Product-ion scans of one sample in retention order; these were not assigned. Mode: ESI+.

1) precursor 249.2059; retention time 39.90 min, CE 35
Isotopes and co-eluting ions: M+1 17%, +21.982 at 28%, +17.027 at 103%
<pre>
101.095,5
114.971,33
116.997,15
172.978,100
174.036,12
174.952,6
230.923,5
</pre>

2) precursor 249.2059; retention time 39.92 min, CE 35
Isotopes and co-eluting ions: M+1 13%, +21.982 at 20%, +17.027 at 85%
<pre>
101.032,6
114.923,32
117.074,14
172.991,100
174.014,11
174.993,8
230.995,6
</pre>

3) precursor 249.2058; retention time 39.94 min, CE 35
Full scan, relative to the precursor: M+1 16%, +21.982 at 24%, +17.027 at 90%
<pre>
100.981,7
114.962,35
116.998,12
172.995,100
173.990,11
174.982,8
230.993,5
</pre>

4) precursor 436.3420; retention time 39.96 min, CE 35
<pre>
390.320,11
390.979,100
392.090,11
</pre>

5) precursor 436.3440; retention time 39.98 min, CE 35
<pre>
390.299,8
390.941,100
392.030,10
394.873,5
</pre>

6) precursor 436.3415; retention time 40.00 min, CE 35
<pre>
390.928,100
392.020,8
417.195,4
</pre>

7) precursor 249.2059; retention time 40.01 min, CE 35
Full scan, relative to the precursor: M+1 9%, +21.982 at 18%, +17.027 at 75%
<pre>
100.996,6
114.976,34
116.963,12
172.978,100
174.000,11
174.948,7
230.901,5
</pre>

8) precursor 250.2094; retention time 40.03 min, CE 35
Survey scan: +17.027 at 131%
<pre>
101.004,5
114.992,32
117.084,12
173.006,100
174.066,12
174.992,7
231.014,6
</pre>

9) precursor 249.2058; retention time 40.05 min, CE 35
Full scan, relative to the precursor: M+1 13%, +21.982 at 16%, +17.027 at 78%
<pre>
100.999,6
114.946,35
116.969,13
172.962,100
174.020,12
174.928,7
231.032,4
</pre>

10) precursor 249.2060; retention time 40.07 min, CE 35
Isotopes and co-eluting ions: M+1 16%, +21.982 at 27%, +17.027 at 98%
<pre>
100.987,5
114.970,34
117.052,13
172.968,100
173.990,13
174.968,6
230.925,6
</pre>

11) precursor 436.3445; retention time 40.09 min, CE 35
<pre>
273.134,6
390.933,100
392.001,13
417.141,4
</pre>

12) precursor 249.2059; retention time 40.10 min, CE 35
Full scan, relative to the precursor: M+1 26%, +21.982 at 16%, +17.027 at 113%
<pre>
114.972,34
117.120,14
173.027,100
174.053,11
175.013,6
231.046,5
</pre>

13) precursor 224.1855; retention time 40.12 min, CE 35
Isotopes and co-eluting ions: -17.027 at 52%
<pre>
207.051,100
</pre>

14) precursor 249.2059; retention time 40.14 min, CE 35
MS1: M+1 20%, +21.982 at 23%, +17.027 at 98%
<pre>
101.006,6
114.958,35
117.016,13
173.022,100
174.006,10
174.997,9
230.963,5
</pre>

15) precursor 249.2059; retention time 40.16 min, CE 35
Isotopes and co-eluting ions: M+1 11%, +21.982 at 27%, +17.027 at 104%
<pre>
100.913,7
115.001,35
117.094,12
173.011,100
174.081,17
175.015,9
231.126,6
</pre>

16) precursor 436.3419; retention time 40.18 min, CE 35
<pre>
273.229,5
390.946,100
392.118,11
</pre>

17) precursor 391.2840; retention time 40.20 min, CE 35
<pre>
149.086,100
149.999,4
166.892,23
278.919,29
349.186,4
350.029,9
373.147,9
</pre>

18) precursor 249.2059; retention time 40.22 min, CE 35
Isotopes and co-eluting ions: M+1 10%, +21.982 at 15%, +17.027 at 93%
<pre>
100.991,4
115.029,34
117.016,13
173.000,100
174.096,12
175.041,6
231.092,5
</pre>

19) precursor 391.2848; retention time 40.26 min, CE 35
<pre>
148.950,100
150.044,5
167.018,22
278.939,30
349.885,9
373.151,10
</pre>

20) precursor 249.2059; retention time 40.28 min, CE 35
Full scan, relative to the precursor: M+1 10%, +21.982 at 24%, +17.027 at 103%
<pre>
101.044,6
114.944,32
117.082,13
173.003,100
174.032,10
175.065,8
230.968,5
</pre>

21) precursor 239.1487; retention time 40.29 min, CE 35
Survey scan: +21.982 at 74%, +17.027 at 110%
<pre>
88.976,18
133.029,39
177.032,9
195.080,100
</pre>

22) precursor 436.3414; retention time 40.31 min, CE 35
<pre>
390.924,100
392.019,8
</pre>

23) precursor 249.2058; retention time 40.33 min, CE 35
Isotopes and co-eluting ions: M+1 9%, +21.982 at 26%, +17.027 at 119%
<pre>
101.047,7
114.978,31
117.057,14
172.958,100
174.080,12
175.032,7
230.972,4
</pre>

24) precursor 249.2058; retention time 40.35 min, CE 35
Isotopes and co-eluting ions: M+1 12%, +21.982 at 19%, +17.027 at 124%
<pre>
101.026,6
114.921,35
117.001,13
172.985,100
173.978,9
174.966,7
230.998,4
</pre>

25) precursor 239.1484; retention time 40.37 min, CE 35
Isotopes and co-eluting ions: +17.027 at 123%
<pre>
89.031,17
133.049,43
177.088,9
193.044,6
195.132,100
</pre>

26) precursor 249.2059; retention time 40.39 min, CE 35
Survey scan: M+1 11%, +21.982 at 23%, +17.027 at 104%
<pre>
101.041,6
114.988,35
117.095,16
172.945,100
173.955,12
174.900,6
230.952,4
</pre>

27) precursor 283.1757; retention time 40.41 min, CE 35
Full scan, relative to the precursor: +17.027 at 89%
<pre>
89.079,4
133.031,9
177.045,6
239.141,100
</pre>

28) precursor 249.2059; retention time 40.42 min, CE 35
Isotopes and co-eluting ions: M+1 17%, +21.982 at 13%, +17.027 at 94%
<pre>
100.958,7
114.902,34
116.980,12
172.950,100
173.993,14
174.976,9
231.007,5
</pre>

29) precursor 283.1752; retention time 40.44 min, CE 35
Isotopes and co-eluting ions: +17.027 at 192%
<pre>
89.082,5
133.145,10
177.012,7
239.089,100
</pre>

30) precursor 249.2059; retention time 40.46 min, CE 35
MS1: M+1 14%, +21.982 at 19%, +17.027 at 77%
<pre>
101.099,6
115.009,31
117.108,11
173.035,100
174.053,11
174.945,6
230.923,4
</pre>

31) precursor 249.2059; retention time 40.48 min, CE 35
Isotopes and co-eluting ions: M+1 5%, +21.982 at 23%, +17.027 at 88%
<pre>
101.072,5
114.946,32
116.982,11
172.976,100
174.069,10
175.055,6
</pre>

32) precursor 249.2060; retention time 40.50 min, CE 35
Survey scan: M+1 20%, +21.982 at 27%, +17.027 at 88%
<pre>
100.944,6
114.991,37
117.109,14
173.005,100
174.063,11
174.998,8
230.941,6
</pre>

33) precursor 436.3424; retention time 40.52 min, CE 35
<pre>
390.954,100
392.083,14
</pre>

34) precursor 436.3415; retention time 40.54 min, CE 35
<pre>
390.923,100
391.980,11
</pre>

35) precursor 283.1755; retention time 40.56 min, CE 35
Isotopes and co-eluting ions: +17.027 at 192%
<pre>
89.084,5
133.126,11
177.059,7
239.044,100
</pre>

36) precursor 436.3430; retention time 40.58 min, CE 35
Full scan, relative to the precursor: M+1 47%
<pre>
390.967,100
392.146,14
</pre>

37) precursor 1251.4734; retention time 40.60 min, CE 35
<pre>
892.640,45
961.484,100
964.046,67
1020.249,76
1078.775,89
1089.246,75
1116.420,79
1157.560,54
1175.203,82
1185.067,13
1192.991,36
1202.557,33
1207.251,66
1212.319,79
1215.433,26
1230.922,65
1234.308,99
</pre>

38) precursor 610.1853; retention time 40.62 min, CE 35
<pre>
266.992,30
268.122,5
281.113,9
354.959,100
355.986,32
370.767,5
563.815,6
591.215,9
592.216,6
</pre>

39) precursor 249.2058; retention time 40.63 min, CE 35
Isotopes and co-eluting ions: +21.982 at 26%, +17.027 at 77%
<pre>
101.095,6
114.967,34
117.057,13
173.024,100
174.020,13
174.973,7
</pre>

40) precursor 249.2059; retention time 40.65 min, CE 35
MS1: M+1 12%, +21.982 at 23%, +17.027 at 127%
<pre>
101.051,6
114.919,34
117.052,12
172.958,100
174.038,11
174.970,7
231.039,6
</pre>

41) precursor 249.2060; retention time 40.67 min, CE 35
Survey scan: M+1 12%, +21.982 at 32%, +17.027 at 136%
<pre>
101.020,6
114.954,31
117.033,12
173.020,100
174.004,9
175.004,7
231.028,4
</pre>

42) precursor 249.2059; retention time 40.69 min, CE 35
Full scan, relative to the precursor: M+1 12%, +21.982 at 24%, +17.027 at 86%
<pre>
114.968,33
117.131,11
173.016,100
174.097,14
175.066,6
231.057,5
</pre>

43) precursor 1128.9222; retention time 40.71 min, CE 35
<pre>
662.141,10
685.722,13
787.074,24
923.409,16
944.731,18
946.962,18
976.484,23
992.820,15
1012.539,49
1026.694,36
1036.119,35
1037.957,37
1080.199,100
1080.898,74
1082.620,21
1089.564,31
1090.947,18
1091.921,10
</pre>

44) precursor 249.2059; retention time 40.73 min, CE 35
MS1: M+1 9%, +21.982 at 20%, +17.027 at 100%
<pre>
101.089,5
114.982,32
117.105,13
173.007,100
174.037,11
175.041,7
230.941,4
</pre>

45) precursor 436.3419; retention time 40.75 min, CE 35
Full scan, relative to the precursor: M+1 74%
<pre>
390.954,100
391.974,10
</pre>

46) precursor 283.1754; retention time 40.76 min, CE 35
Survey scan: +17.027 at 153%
<pre>
89.001,4
133.080,9
177.018,7
239.105,100
</pre>

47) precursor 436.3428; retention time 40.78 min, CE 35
<pre>
390.930,100
392.111,15
</pre>

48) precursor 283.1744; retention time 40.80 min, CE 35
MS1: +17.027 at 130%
<pre>
89.011,5
132.996,10
176.995,7
239.124,100
</pre>

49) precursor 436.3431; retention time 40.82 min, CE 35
<pre>
390.899,100
392.013,11
</pre>

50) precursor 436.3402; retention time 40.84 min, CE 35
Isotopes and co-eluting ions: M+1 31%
<pre>
390.406,11
391.025,100
392.049,12
</pre>

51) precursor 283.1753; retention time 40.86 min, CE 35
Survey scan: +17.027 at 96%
<pre>
89.069,6
133.025,9
177.059,7
239.088,100
</pre>

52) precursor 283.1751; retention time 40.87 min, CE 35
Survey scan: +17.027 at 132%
<pre>
89.106,5
133.127,9
177.069,7
239.097,100
</pre>

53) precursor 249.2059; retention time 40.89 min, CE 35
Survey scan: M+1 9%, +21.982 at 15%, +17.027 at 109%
<pre>
101.069,6
114.967,35
117.096,13
173.032,100
174.060,12
174.989,8
230.969,5
</pre>

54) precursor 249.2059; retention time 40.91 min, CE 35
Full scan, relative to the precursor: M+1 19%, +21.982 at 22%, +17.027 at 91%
<pre>
100.983,5
114.975,30
117.027,13
173.001,100
174.043,10
174.958,6
230.920,5
</pre>

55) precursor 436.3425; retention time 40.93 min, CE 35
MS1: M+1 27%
<pre>
390.927,100
391.973,13
</pre>

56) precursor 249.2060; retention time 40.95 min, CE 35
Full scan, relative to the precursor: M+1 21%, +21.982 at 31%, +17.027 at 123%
<pre>
101.020,6
115.017,32
116.989,12
173.026,100
174.088,11
175.058,7
230.969,6
</pre>

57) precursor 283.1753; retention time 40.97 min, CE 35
<pre>
133.104,10
177.098,5
239.053,100
</pre>

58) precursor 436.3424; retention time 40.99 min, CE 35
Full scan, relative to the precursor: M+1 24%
<pre>
390.915,100
391.943,10
</pre>

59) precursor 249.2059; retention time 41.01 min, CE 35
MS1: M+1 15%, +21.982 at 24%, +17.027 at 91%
<pre>
101.079,4
114.986,34
117.033,15
173.018,100
174.074,13
175.064,11
231.019,4
</pre>

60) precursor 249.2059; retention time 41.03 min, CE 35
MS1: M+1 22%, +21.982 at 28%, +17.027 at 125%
<pre>
101.076,5
114.929,32
116.987,12
173.021,100
174.038,12
174.969,7
231.017,4
</pre>

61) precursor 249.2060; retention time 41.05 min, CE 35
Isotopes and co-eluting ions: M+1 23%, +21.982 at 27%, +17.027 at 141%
<pre>
101.037,7
114.966,29
116.993,13
172.995,100
174.083,15
175.064,7
</pre>

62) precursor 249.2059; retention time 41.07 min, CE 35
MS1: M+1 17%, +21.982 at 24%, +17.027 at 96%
<pre>
101.026,7
114.969,35
117.022,11
172.974,100
174.006,12
174.970,7
230.982,4
</pre>

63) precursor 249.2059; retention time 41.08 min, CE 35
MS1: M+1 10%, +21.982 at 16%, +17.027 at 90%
<pre>
101.035,6
114.951,38
117.050,10
172.955,100
174.058,10
175.010,6
230.934,5
</pre>

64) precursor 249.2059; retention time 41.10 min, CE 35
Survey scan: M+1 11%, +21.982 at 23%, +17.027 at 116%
<pre>
101.093,6
114.968,33
116.977,13
172.984,100
174.063,12
175.033,7
230.926,6
</pre>

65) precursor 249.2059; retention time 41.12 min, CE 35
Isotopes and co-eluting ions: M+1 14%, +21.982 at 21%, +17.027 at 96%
<pre>
100.999,5
114.980,34
117.064,12
173.005,100
174.124,13
175.051,6
230.945,4
</pre>

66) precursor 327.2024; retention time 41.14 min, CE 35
<pre>
132.992,10
177.032,5
283.096,100
</pre>

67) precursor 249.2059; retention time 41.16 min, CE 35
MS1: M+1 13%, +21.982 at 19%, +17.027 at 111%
<pre>
100.984,7
114.953,32
117.080,13
172.956,100
174.015,11
174.955,10
230.999,5
</pre>

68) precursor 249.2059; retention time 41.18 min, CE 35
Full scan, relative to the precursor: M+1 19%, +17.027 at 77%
<pre>
100.947,7
114.961,32
116.979,12
172.927,100
173.979,9
174.983,8
231.012,5
</pre>

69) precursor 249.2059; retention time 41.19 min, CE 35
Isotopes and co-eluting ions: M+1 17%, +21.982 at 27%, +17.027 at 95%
<pre>
101.042,6
114.945,32
117.006,14
172.985,100
174.039,12
175.054,8
231.027,6
</pre>

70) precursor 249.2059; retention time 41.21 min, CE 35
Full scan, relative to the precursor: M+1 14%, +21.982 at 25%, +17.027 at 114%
<pre>
101.119,6
114.962,34
117.091,10
173.040,100
174.005,11
175.078,7
230.929,4
</pre>

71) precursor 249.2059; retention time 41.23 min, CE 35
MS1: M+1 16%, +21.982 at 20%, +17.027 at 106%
<pre>
101.003,7
115.085,33
116.072,4
117.066,12
172.990,100
174.048,14
175.025,6
230.974,6
</pre>

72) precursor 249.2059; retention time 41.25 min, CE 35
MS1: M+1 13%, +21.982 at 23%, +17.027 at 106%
<pre>
101.000,6
115.005,31
117.079,16
173.006,100
174.026,13
175.055,7
230.871,5
</pre>

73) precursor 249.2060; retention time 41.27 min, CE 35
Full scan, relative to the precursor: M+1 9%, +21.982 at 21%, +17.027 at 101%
<pre>
100.970,6
114.974,34
117.092,13
172.967,100
174.066,11
174.975,6
231.090,5
</pre>

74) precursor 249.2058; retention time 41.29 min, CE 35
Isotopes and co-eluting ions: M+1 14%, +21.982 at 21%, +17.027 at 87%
<pre>
101.107,6
115.006,33
117.108,11
173.006,100
174.024,12
175.119,8
231.046,4
</pre>

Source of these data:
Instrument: LTQ-FT (Thermo Fisher Scientific)
Sample: blank injection
Data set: Lotus japonicus flower metabolite analysis
